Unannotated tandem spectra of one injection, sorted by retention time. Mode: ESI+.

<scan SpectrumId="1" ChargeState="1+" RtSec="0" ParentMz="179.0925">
<masses>95.0608 137.0822 179.0927</masses>
<heights>1708 9999 1617</heights>
</scan>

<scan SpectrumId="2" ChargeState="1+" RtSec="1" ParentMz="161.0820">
<masses>79.0297 92.0499 93.0452 94.0405 94.0526 95.0608 96.0448 105.0450 107.0607 108.0558 111.0556 119.0606 120.0558 121.0636 134.0714 136.0505 161.0821</masses>
<heights>934 656 3698 236 235 1307 1391 271 431 539 740 1730 6860 2058 1338 217 9999</heights>
</scan>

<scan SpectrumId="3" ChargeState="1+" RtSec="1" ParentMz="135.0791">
<masses>84.0324 93.0452 94.0530 95.0606 135.0791</masses>
<heights>983 9862 9257 444 9999</heights>
</scan>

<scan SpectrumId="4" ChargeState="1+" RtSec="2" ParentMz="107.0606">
<masses>79.0548 80.0501 95.0495 107.0607</masses>
<heights>5214 653 550 9999</heights>
</scan>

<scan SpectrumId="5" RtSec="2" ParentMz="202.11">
<masses>161.0821 179.0926 202.1084</masses>
<heights>9999 3249 1832</heights>
</scan>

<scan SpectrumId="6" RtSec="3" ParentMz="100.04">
<masses>82.0740 83.0863 85.0401 100.0397</masses>
<heights>735 2749 5615 9999</heights>
</scan>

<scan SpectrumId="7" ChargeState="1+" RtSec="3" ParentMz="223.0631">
<masses>90.3325 149.0231 190.3089 223.0638</masses>
<heights>1846 3589 1948 9999</heights>
</scan>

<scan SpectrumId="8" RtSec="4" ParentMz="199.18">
<masses>83.0861 100.0761 111.1173 177.1725 199.1805</masses>
<heights>678 4721 3940 632 9999</heights>
</scan>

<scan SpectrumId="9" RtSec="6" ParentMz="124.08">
<masses>82.0531 83.0504 83.0564</masses>
<heights>5683 1555 9999</heights>
</scan>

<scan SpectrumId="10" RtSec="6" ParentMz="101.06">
<masses>83.0247 83.0497 83.0861 101.0601</masses>
<heights>1113 9999 618 6113</heights>
</scan>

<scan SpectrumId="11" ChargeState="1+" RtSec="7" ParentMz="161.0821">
<masses>79.0297 92.0500 93.0452 94.0405 94.0528 95.0608 96.0448 105.0451 107.0608 108.0559 111.0555 119.0607 120.0558 121.0636 134.0715 136.0508 144.0553 161.0821</masses>
<heights>934 565 3545 241 227 1090 1553 226 345 424 648 1438 6640 1926 1133 219 215 9999</heights>
</scan>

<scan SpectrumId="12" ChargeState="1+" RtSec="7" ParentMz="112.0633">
<masses>88.0047 89.0024 98.0077</masses>
<heights>420 9999 4904</heights>
</scan>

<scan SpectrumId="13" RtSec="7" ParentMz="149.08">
<masses>84.9601 89.9404 103.9561 107.9057 107.9505 113.9640 114.9564 116.9723 117.9799 121.0285 121.9663 125.9613 130.9666 131.9744 132.9662 132.9747 149.0821</masses>
<heights>622 922 1679 314 1081 1863 1196 1460 699 3219 9999 929 2851 774 597 690 741</heights>
</scan>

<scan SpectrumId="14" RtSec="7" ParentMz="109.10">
<masses>77.0016 84.0034 84.0099 85.9461 86.0069 88.0049 88.9529 89.0026 89.9513 95.0120 98.0076 109.1015</masses>
<heights>854 833 382 482 9999 435 323 729 626 910 405 308</heights>
</scan>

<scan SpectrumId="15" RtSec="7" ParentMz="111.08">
<masses>88.0047 97.0099</masses>
<heights>9999 3466</heights>
</scan>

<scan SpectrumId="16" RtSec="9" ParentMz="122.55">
<masses>79.0184 82.0531 88.0236</masses>
<heights>9999 6513 5141</heights>
</scan>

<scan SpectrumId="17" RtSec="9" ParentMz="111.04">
<masses>87.0046 88.0047 97.0099</masses>
<heights>561 9999 4765</heights>
</scan>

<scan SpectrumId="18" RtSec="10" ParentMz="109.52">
<masses>77.9993 86.0069 87.0045 96.0097</masses>
<heights>579 535 9999 1377</heights>
</scan>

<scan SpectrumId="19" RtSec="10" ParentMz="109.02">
<masses>77.0015 86.0069 88.0049 95.0121</masses>
<heights>573 9999 303 1377</heights>
</scan>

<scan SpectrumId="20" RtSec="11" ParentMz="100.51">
<masses>76.9335 83.0496 88.0047 89.0024 97.0101 98.0076</masses>
<heights>418 355 435 9999 321 6767</heights>
</scan>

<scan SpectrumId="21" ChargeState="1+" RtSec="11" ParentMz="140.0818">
<masses>80.9456 88.9528 98.9553 111.9686 116.9659 129.9790</masses>
<heights>1833 398 561 2785 9999 959</heights>
</scan>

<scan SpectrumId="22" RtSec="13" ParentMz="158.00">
<masses>78.9976 97.0080 106.9922 111.9686 125.0026 129.9789</masses>
<heights>610 2651 5087 1633 9999 496</heights>
</scan>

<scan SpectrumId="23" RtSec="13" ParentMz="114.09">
<masses>90.9482 91.0017 108.9585 114.0916</masses>
<heights>9999 403 1565 4938</heights>
</scan>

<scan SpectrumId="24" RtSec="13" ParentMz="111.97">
<masses>88.0046 88.9528 89.0025 97.0098 98.0077 111.9687</masses>
<heights>862 2651 9999 302 6362 1216</heights>
</scan>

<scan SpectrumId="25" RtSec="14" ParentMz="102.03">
<masses>79.0185 88.0236 90.0013 91.0016 97.0080 99.0064</masses>
<heights>9999 4753 906 431 1471 545</heights>
</scan>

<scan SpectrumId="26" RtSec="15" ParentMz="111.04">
<masses>79.0184 87.0046 88.0047 97.0099 106.0150</masses>
<heights>1553 1105 9999 5927 411</heights>
</scan>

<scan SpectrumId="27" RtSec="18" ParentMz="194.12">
<masses>118.9549 135.0442 141.9702 142.9783 152.9623 170.9730 188.9247 194.1174</masses>
<heights>258 1881 1449 1903 465 6430 1244 9999</heights>
</scan>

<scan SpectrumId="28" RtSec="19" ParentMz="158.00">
<masses>78.9976 97.0080 102.0918 106.9922 111.9685 125.0026 129.9787</masses>
<heights>669 2583 397 4868 1522 9999 630</heights>
</scan>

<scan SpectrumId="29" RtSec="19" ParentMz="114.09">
<masses>79.0549 90.9482 96.0811 108.9586 114.0916</masses>
<heights>354 9999 426 1449 9755</heights>
</scan>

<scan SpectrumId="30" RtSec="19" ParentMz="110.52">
<masses>77.9992 79.0184 87.0045 88.0046 90.9480 96.0096 97.0099</masses>
<heights>713 392 9999 1208 307 1171 878</heights>
</scan>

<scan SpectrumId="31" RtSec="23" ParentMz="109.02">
<masses>77.0018 79.0546 81.0339 81.0706 86.0070 88.0046 89.0026 95.0121 97.0100</masses>
<heights>510 721 433 2210 9999 546 727 2467 507</heights>
</scan>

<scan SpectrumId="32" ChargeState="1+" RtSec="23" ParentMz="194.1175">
<masses>90.0274 119.9634 135.0443 141.9707 142.9783 156.9580 170.9731 172.1629 188.9254 194.1175</masses>
<heights>228 265 2250 1529 2434 299 6840 262 566 9999</heights>
</scan>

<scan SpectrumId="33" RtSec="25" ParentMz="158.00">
<masses>78.9974 97.0080 102.0918 106.9922 111.9687 125.0026 129.9790 158.0032</masses>
<heights>589 2654 484 4921 2225 9999 626 379</heights>
</scan>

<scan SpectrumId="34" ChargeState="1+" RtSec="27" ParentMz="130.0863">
<masses>84.0449 84.0813 130.0863</masses>
<heights>1993 9999 5414</heights>
</scan>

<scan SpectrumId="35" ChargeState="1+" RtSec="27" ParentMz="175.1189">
<masses>112.0871 114.1028 116.0708 130.0975 157.1083 158.0923 175.1188</masses>
<heights>437 158 4077 1539 471 1950 9999</heights>
</scan>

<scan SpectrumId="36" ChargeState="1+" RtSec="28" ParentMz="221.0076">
<masses>100.0247 179.9807 197.9915 202.9977 221.0067</masses>
<heights>1115 7236 9999 697 758</heights>
</scan>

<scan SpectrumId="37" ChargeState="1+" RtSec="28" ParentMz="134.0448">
<masses>88.0398 116.0344 134.0448</masses>
<heights>9999 1787 1351</heights>
</scan>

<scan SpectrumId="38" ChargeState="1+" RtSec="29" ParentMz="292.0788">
<masses>112.8960 118.0865 164.9200 165.9668 165.9876 175.1189 180.8936 292.0791</masses>
<heights>387 9999 325 529 580 6254 862 7084</heights>
</scan>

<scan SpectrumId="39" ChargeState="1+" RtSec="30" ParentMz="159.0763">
<masses>81.0454 84.0812 86.0606 90.9771 95.0608 100.0761 111.0556 113.0712 114.0552 115.0869 116.0709 123.0555 141.0658 159.0764</masses>
<heights>547 404 474 2893 1316 534 5278 9999 2270 1384 807 6025 8407 5156</heights>
</scan>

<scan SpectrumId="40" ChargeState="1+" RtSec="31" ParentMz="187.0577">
<masses>116.0708 141.1021 187.0576</masses>
<heights>9999 323 8534</heights>
</scan>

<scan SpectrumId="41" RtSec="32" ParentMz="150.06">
<masses>84.0448 87.0268 102.0553 104.0532 133.0318 150.0581</masses>
<heights>374 790 2612 9999 7675 1433</heights>
</scan>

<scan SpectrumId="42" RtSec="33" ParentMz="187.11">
<masses>116.0708 141.1020 187.1072</masses>
<heights>9999 443 2504</heights>
</scan>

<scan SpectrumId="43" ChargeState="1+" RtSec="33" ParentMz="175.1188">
<masses>112.0757 112.0872 116.0708 129.1025 130.0975 157.1084 158.0923 175.1188</masses>
<heights>228 486 4670 149 1728 540 1958 9999</heights>
</scan>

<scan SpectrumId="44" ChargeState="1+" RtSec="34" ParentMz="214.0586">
<masses>79.8960 86.0968 112.0337 116.0705 212.1725 214.0570</masses>
<heights>615 682 637 1268 601 9999</heights>
</scan>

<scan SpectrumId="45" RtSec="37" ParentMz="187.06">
<masses>116.0708 141.1021 187.0576</masses>
<heights>9999 575 6420</heights>
</scan>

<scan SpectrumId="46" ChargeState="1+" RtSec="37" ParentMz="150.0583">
<masses>87.0268 102.0553 104.0532 133.0318 150.0581</masses>
<heights>788 2405 9999 7397 1437</heights>
</scan>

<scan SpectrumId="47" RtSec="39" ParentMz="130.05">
<masses>84.0449 84.0813 130.0499</masses>
<heights>9999 3984 2016</heights>
</scan>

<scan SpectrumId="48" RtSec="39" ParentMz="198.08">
<masses>84.0817 86.0358 110.0718 128.0455 137.0693 138.0525 152.0699 152.0825 153.0633 155.0789 156.0767 164.0526 170.0669 174.9905 180.0771 181.0583</masses>
<heights>410 310 392 365 370 9999 840 917 9858 4243 363 430 459 317 454 6990</heights>
</scan>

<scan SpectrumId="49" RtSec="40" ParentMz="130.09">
<masses>84.0449 84.0813 130.0863</masses>
<heights>9999 3615 2115</heights>
</scan>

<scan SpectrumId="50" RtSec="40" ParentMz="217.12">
<masses>116.0708 156.0403 199.1077 217.1182</masses>
<heights>9999 341 1079 4067</heights>
</scan>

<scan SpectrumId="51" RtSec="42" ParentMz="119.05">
<masses>91.0547 119.0493</masses>
<heights>9999 5009</heights>
</scan>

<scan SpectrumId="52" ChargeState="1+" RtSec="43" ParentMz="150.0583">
<masses>87.0269 102.0554 104.0532 133.0318 150.0582</masses>
<heights>776 2536 9999 7343 1521</heights>
</scan>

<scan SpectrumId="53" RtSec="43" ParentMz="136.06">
<masses>91.0547 118.0653 119.0493 136.0618</masses>
<heights>6640 287 4433 9999</heights>
</scan>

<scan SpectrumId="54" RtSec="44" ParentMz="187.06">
<masses>116.0708 141.1018 187.0576</masses>
<heights>7646 274 9999</heights>
</scan>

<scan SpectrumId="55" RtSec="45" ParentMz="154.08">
<masses>109.9588 112.0398 112.0508 116.9665 126.0551 130.9819 136.0485 136.0758 154.0839</masses>
<heights>1530 328 310 1304 2343 9999 378 423 3295</heights>
</scan>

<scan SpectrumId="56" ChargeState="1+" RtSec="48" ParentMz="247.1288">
<masses>84.0449 86.0969 112.0758 116.0708 118.0865 130.0500 148.0604 183.1126 184.0967 201.1230 229.1176 230.1019 247.1295</masses>
<heights>1420 1390 441 376 9999 1367 344 503 2126 402 718 2137 4231</heights>
</scan>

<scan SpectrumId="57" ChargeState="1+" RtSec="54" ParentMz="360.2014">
<masses>89.0602 120.0810 133.0860 166.0862 177.1122 195.1227</masses>
<heights>1517 3032 1149 8129 368 9999</heights>
</scan>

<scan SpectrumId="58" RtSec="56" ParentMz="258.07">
<masses>84.0449 84.0814 86.0969 116.0705 120.0810 129.1027 141.1022 187.1080 212.1271 237.1042 258.0732</masses>
<heights>193 152 430 158 143 154 177 132 220 108 9999</heights>
</scan>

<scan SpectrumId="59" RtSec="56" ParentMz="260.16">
<masses>83.0611 84.0448 84.0813 86.0970 129.0660 129.1023 130.0866 132.1018 143.1179 147.0764 147.1128 157.1335 171.1127 185.1284 189.1234 196.1440 197.1284 225.1234 242.1497 242.1879 243.1338 260.1604</masses>
<heights>389 491 881 9999 398 2120 616 917 1322 2158 2175 3000 2754 1362 352 437 2995 381 6000 350 3161 1420</heights>
</scan>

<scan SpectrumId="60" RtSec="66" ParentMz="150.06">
<masses>84.0449 87.0267 102.0553 104.0531 105.9632 133.0318 150.0580</masses>
<heights>310 754 2468 9999 488 7856 1772</heights>
</scan>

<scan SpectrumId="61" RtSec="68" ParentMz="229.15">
<masses>86.0969 116.0708</masses>
<heights>5302 9999</heights>
</scan>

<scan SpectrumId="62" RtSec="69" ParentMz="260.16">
<masses>83.0608 84.0448 84.0814 86.0970 129.0659 129.1023 130.0863 132.1019 143.1179 147.0762 147.1126 171.1125 196.1444 197.1283 214.1068 225.1224 242.1496 243.1337 243.1712 260.1599</masses>
<heights>676 787 999 2602 438 1365 319 2398 2096 652 1350 1238 592 3381 323 502 9999 5414 327 907</heights>
</scan>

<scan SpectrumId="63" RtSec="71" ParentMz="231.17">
<masses>86.0970 231.1703</masses>
<heights>9999 1368</heights>
</scan>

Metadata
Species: Homo sapiens
Mass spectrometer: Q Exactive
This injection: method: Q Exactive; material: feces
Project: AMG SeedGrant
Accession: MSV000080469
